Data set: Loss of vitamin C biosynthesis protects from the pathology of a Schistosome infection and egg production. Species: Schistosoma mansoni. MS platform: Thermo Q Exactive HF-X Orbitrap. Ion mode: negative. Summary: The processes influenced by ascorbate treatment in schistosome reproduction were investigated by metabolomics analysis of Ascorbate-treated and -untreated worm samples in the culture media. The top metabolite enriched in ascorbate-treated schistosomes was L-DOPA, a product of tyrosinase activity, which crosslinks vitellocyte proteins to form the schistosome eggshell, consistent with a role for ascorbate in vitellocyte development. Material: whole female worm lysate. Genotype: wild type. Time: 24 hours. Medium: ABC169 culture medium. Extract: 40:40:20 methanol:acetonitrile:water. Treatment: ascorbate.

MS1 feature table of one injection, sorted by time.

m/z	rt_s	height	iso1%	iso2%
144.002	367	1.2e5	-	-
101.061	368	2.6e6	-	-
121.029	368	2.0e6	-	-
114.034	368	1.9e6	-	-
166.054	368	9.6e5	-	-
270.102	368	6.8e5	-	-
402.117	368	6.4e5	19	-
73.029	368	5.6e5	-	-
229.135	368	5.6e5	-	-
242.080	368	5.4e5	-	-
210.044	368	2.1e5	-	-
150.887	368	1.2e5	-	-
136.048	368	1.1e5	-	-
318.061	368	1.0e5	-	-
157.062	368	9.7e4	-	-
114.078	370	8.9e5	-	-
286.189	370	3.9e5	-	-
540.053	370	2.6e5	-	-
258.921	370	2.2e5	-	-
415.184	370	1.8e5	-	-
114.078	371	3.0e6	-	-
114.063	371	7.0e5	-	-
123.902	371	6.0e5	-	-
116.094	371	3.9e5	-	-
214.003	371	2.3e5	-	-
237.097	371	1.8e5	-	-
196.056	371	1.2e5	-	-
312.908	371	1.2e5	-	-
210.044	372	3.4e5	-	-
282.085	373	1.0e6	-	-
196.059	373	7.4e5	-	-
122.025	373	2.4e5	-	-
169.098	373	2.0e5	-	-
154.048	373	1.7e5	-	-
255.309	373	1.2e5	-	-
128.008	373	1.2e5	-	-
77.852	373	1.1e5	-	-
233.030	373	9.7e4	-	-
384.972	374	2.1e6	-	-
142.051	374	1.3e6	-	-
115.040	374	4.6e5	-	-
192.067	374	4.5e5	-	-
143.071	374	4.2e5	-	-
157.087	374	4.0e5	-	-
79.957	374	3.9e5	-	-
225.409	374	3.1e5	-	-
151.061	374	2.8e5	-	-
212.075	374	1.9e5	-	-
448.179	374	1.9e5	-	-
171.139	374	1.7e5	-	-
213.186	374	1.5e5	-	-
156.067	374	1.2e5	-	-
180.070	374	1.1e5	-	-
77.886	374	1.1e5	-	-
77.875	374	1.1e5	-	-
77.818	374	1.1e5	-	-
99.045	374	1.0e5	-	-
210.044	375	5.1e5	-	-
199.170	375	3.1e5	-	-
213.150	375	2.0e5	-	-
140.035	375	1.7e5	-	-
326.111	375	1.6e5	-	-
130.090	375	1.3e5	-	-
150.020	375	9.6e4	-	-
164.072	376	8.4e5	-	-
157.123	376	4.5e5	-	-
241.218	376	2.3e5	-	-
240.091	376	1.7e5	-	-
174.077	376	1.3e5	-	-
112.052	376	1.1e5	-	-
94.030	376	9.5e4	-	-
115.053	378	7.2e5	-	-
172.958	378	5.4e5	-	-
311.024	378	5.3e5	-	-
112.040	378	4.4e5	-	-
212.033	378	3.4e5	-	-
85.004	378	3.3e5	-	-
172.015	378	1.8e5	-	-
185.155	378	1.4e5	-	-
207.051	378	1.3e5	-	-
113.736	378	1.2e5	-	-
87.010	378	1.0e5	-	-
72.009	378	9.6e4	-	-
135.971	379	2.9e6	-	-
96.970	379	2.7e6	-	-
215.006	379	2.6e6	-	-
497.172	379	2.5e6	-	-
228.994	379	2.3e6	-	-
208.986	379	1.4e6	-	-
256.060	379	1.3e6	-	-
217.003	379	1.2e6	-	-
297.047	379	1.0e6	-	-
217.083	379	8.9e5	-	-
179.029	379	7.4e5	-	-
232.033	379	7.2e5	-	-
98.967	379	5.9e5	-	-
226.012	379	4.4e5	-	-
258.182	379	4.2e5	-	-
174.829	379	4.1e5	-	-
210.983	379	4.1e5	-	-
239.096	379	3.5e5	-	-
225.411	379	3.0e5	-	-
322.069	379	3.0e5	-	-
125.900	379	2.8e5	-	-
313.021	379	2.7e5	-	-
86.025	379	2.6e5	-	-
499.167	379	2.3e5	-	-
255.075	379	2.2e5	-	-
110.025	379	2.0e5	-	-
283.030	379	2.0e5	-	-
145.014	379	1.6e5	-	-
245.043	379	1.6e5	-	-
157.051	379	1.5e5	-	-
179.014	379	1.2e5	-	-
112.004	379	9.9e4	-	-
170.833	380	3.0e6	5	46
168.836	380	1.8e6	-	-
217.030	380	1.4e6	-	-
112.986	380	5.8e5	-	-
174.827	380	4.0e5	-	-
234.030	380	2.4e5	-	-
260.036	380	2.3e5	-	-
162.982	380	2.3e5	-	-
114.936	380	2.3e5	-	-
74.025	380	2.3e5	-	-
176.826	380	2.0e5	-	-
248.974	380	2.0e5	-	-
155.005	381	2.0e5	-	-
122.025	381	1.3e5	-	-
177.040	381	1.2e5	-	-
135.971	387	1.9e6	-	-
176.826	387	4.4e5	-	-
475.190	387	4.1e5	-	-
237.085	387	3.5e5	-	-
458.181	387	2.2e5	-	-
497.172	388	2.8e6	17	-
513.146	388	6.8e5	21	12
237.096	388	6.4e5	-	-
237.160	388	5.7e5	-	-
227.202	388	3.2e5	-	-
757.253	388	9.7e4	-	-
239.087	389	2.2e6	-	-
101.061	389	2.1e6	-	-
259.074	389	6.3e5	-	-
226.013	389	3.5e5	-	-
79.958	389	2.9e5	-	-
237.026	389	2.8e5	-	-
335.069	389	2.2e5	-	-
237.099	389	2.0e5	-	-
225.410	389	1.9e5	-	-
435.138	389	1.8e5	-	-
366.109	389	1.8e5	-	-
201.026	390	2.9e6	-	-
319.095	390	6.1e5	-	-
367.106	390	6.0e5	-	-
135.971	391	2.7e6	-	-
256.060	391	2.6e6	10	29
142.999	391	1.2e6	-	-
176.826	391	1.1e6	-	-
417.155	391	3.4e5	-	-
161.046	391	3.1e5	-	-
175.828	391	2.0e5	-	-
248.974	391	1.7e5	-	-
168.795	391	1.1e5	-	-
147.012	391	1.1e5	-	-
174.829	392	2.8e6	-	-
121.030	392	1.2e6	-	-
235.021	392	1.2e5	-	-
89.009	395	2.8e5	-	-
140.987	395	1.7e5	-	-
136.040	396	2.9e6	-	-
174.827	396	1.1e6	-	-
129.056	396	5.2e5	-	-
240.970	396	5.2e5	-	-
174.993	396	5.2e5	-	-
141.048	396	2.4e5	-	-
117.056	396	1.3e5	-	-
286.189	396	1.3e5	-	-
141.014	396	1.1e5	-	-
153.031	396	1.1e5	-	-
199.098	396	1.0e5	-	-
136.863	396	9.7e4	-	-
399.189	396	9.7e4	-	-
176.829	396	9.6e4	-	-
142.020	397	7.0e5	-	-
171.103	397	4.9e5	-	-
242.967	397	3.5e5	-	-
283.029	397	2.2e5	-	-
244.965	397	2.2e5	-	-
236.992	397	2.1e5	-	-
299.006	397	1.5e5	-	-
185.057	397	1.2e5	-	-
126.031	397	1.1e5	-	-
158.082	397	9.8e4	-	-
202.026	398	4.1e5	-	-
176.981	398	1.7e5	-	-
180.111	398	1.3e5	-	-
234.976	398	1.2e5	-	-
141.013	398	1.1e5	-	-
145.087	398	1.1e5	-	-
121.031	399	7.3e5	-	-
114.078	399	2.3e5	-	-
114.059	399	2.2e5	-	-
192.959	399	1.8e5	-	-
223.020	399	1.8e5	-	-
120.035	399	1.5e5	-	-
144.030	399	1.3e5	-	-
115.040	401	5.1e5	-	-
315.931	401	5.0e5	-	-
119.011	401	2.1e5	-	-
317.928	401	2.0e5	-	-
163.040	401	2.0e5	-	-
170.792	401	1.5e5	-	-
228.010	401	1.2e5	-	-
319.926	401	1.2e5	-	-
322.079	401	1.1e5	-	-
214.974	401	1.1e5	-	-
235.014	402	2.8e6	-	-
157.037	402	1.4e6	-	-
232.033	402	5.3e5	-	-
146.046	402	5.0e5	-	-
262.070	402	4.2e5	-	-
313.934	402	3.8e5	-	-
297.244	402	2.3e5	-	-
185.118	402	2.2e5	-	-
278.044	402	2.1e5	-	-
202.049	402	2.0e5	-	-
138.988	402	1.7e5	-	-
402.117	402	1.7e5	-	-
253.999	402	1.6e5	-	-
119.050	402	1.3e5	-	-
218.023	402	1.2e5	-	-
383.123	402	9.6e4	-	-
276.055	402	9.4e4	-	-
135.971	403	2.9e6	-	-
195.061	403	1.6e6	-	-
238.025	403	5.0e5	-	-
143.021	403	1.6e5	-	-
103.022	403	1.6e5	-	-
136.863	403	1.5e5	-	-
240.022	403	1.5e5	-	-
229.997	403	1.3e5	-	-
193.013	403	1.2e5	-	-
214.003	403	1.0e5	-	-
135.045	404	1.3e6	-	-
225.099	404	3.2e5	-	-
88.004	404	2.7e5	-	-
234.030	404	2.1e5	-	-
137.036	404	1.7e5	-	-
174.017	404	1.1e5	-	-
194.057	404	1.0e5	-	-
147.947	404	1.0e5	-	-
96.977	405	1.3e5	-	-
148.016	406	6.4e5	-	-
171.834	407	5.8e5	-	-
215.067	407	5.1e5	-	-
136.863	407	1.7e5	-	-
119.947	407	1.5e5	-	-
235.021	407	1.5e5	-	-
233.021	407	1.1e5	-	-
168.877	407	1.1e5	-	-
145.062	409	2.0e5	-	-
208.935	412	1.7e6	-	-
210.932	412	7.4e5	-	-
114.078	412	3.3e5	-	-
269.212	412	3.0e5	-	-
232.925	412	2.7e5	-	-
74.025	412	2.4e5	-	-
209.934	412	1.8e5	-	-
286.912	412	1.6e5	-	-
178.823	412	1.2e5	-	-
119.038	412	1.0e5	-	-
172.958	413	1.2e6	-	-
232.013	413	4.7e5	-	-
130.957	413	4.6e5	-	-
171.834	413	4.3e5	-	-
89.026	413	3.7e5	-	-
260.036	413	3.4e5	-	-
254.016	413	1.9e5	-	-
376.119	413	1.9e5	-	-
216.099	413	1.9e5	-	-
155.038	413	1.0e5	-	-
245.044	414	1.5e6	10	31
228.994	414	1.5e6	-	-
142.999	414	1.1e6	-	-
94.925	414	5.7e5	-	-
244.167	414	3.4e5	-	-
167.837	414	2.1e5	-	-
89.041	414	1.9e5	-	-
132.954	414	1.6e5	-	-
371.137	414	1.5e5	-	-
169.834	414	1.4e5	-	-
215.093	414	1.4e5	-	-
285.046	414	1.4e5	-	-
170.792	414	1.2e5	-	-
121.039	414	1.2e5	-	-
170.876	414	9.9e4	-	-
94.981	415	2.8e6	-	-
101.061	415	1.9e6	-	-
205.083	415	3.8e5	-	-
114.058	415	1.8e5	-	-
173.093	415	1.3e5	-	-
175.072	417	5.6e5	-	-
160.842	417	2.9e5	-	-
162.839	417	2.4e5	-	-
164.980	417	1.4e5	-	-
216.036	418	2.6e6	-	-
237.092	418	8.2e5	-	-
369.121	418	5.1e5	-	-
122.024	418	1.9e5	-	-
79.957	418	1.6e5	-	-
279.099	418	1.1e5	-	-
96.922	418	9.9e4	-	-
368.125	418	9.7e4	-	-
172.832	419	7.3e5	-	-
325.185	419	1.1e5	-	-
225.413	420	1.0e5	-	-
88.040	421	1.9e6	-	-
165.058	421	2.1e5	-	-
241.094	421	2.1e5	-	-
137.967	421	1.5e5	-	-
383.114	421	1.1e5	-	-
235.021	421	1.0e5	-	-
156.991	422	2.8e6	-	-
116.972	422	4.8e5	-	-
397.116	422	1.5e5	-	-
132.946	422	1.4e5	-	-
94.981	424	2.6e6	-	-
164.039	424	5.8e5	-	-
215.027	424	5.8e5	-	-
222.135	424	5.8e5	-	-
156.005	424	2.5e5	-	-
225.410	424	2.2e5	-	-
216.970	424	1.8e5	-	-
154.966	424	1.3e5	-	-
227.104	424	1.3e5	-	-
137.941	424	1.0e5	-	-
214.975	425	5.7e5	-	-
156.001	425	5.5e5	-	-
275.054	425	4.6e5	-	-
277.051	425	1.8e5	-	-
285.083	425	1.2e5	-	-
118.053	425	1.1e5	-	-
210.041	425	1.0e5	-	-
135.971	426	2.5e6	-	-
197.040	426	2.9e5	-	-
217.024	426	2.7e5	-	-
113.024	427	2.3e6	-	-
171.066	427	2.2e6	9	-
366.109	427	2.2e6	-	-
293.069	427	8.3e5	-	-
127.076	427	6.1e5	-	-
211.084	427	2.7e5	-	-
217.089	427	2.3e5	-	-
156.994	427	2.0e5	-	-
155.038	427	1.6e5	-	-
282.034	427	1.6e5	-	-
141.048	427	1.4e5	-	-
217.025	427	1.4e5	-	-
232.925	428	3.7e5	-	-
202.083	428	3.6e5	-	-
284.125	428	2.6e5	-	-
145.014	428	1.5e5	-	-
100.004	428	9.3e4	-	-
214.973	429	5.9e5	-	-
215.090	429	5.2e5	-	-
784.150	430	2.1e5	-	-
399.144	430	2.1e5	-	-
309.171	430	1.1e5	-	-
229.997	430	1.1e5	-	-
459.139	430	9.7e4	-	-
172.958	431	1.5e6	-	-
259.130	431	8.2e5	17	-
270.102	431	6.3e5	13	-
155.004	431	5.3e5	-	-
156.999	431	4.3e5	-	-
78.959	431	2.5e5	-	-
332.147	431	2.4e5	-	-
232.979	431	2.0e5	-	-
127.015	431	2.0e5	-	-
281.249	431	1.9e5	-	-
217.090	431	1.8e5	-	-
173.957	431	1.5e5	-	-
174.955	431	1.2e5	-	-
101.026	431	1.0e5	-	-
137.987	433	9.1e5	-	-
242.052	433	6.2e5	-	-
165.016	433	3.9e5	-	-
232.094	433	2.9e5	-	-
176.826	433	1.9e5	-	-
302.136	433	1.3e5	-	-
213.186	433	1.3e5	-	-
95.980	433	1.3e5	-	-
195.061	433	1.2e5	-	-
144.992	433	1.1e5	-	-
271.228	433	1.0e5	-	-
245.114	434	2.0e6	9	-
165.023	434	7.1e5	-	-
117.001	434	4.0e5	-	-
147.030	434	3.7e5	-	-
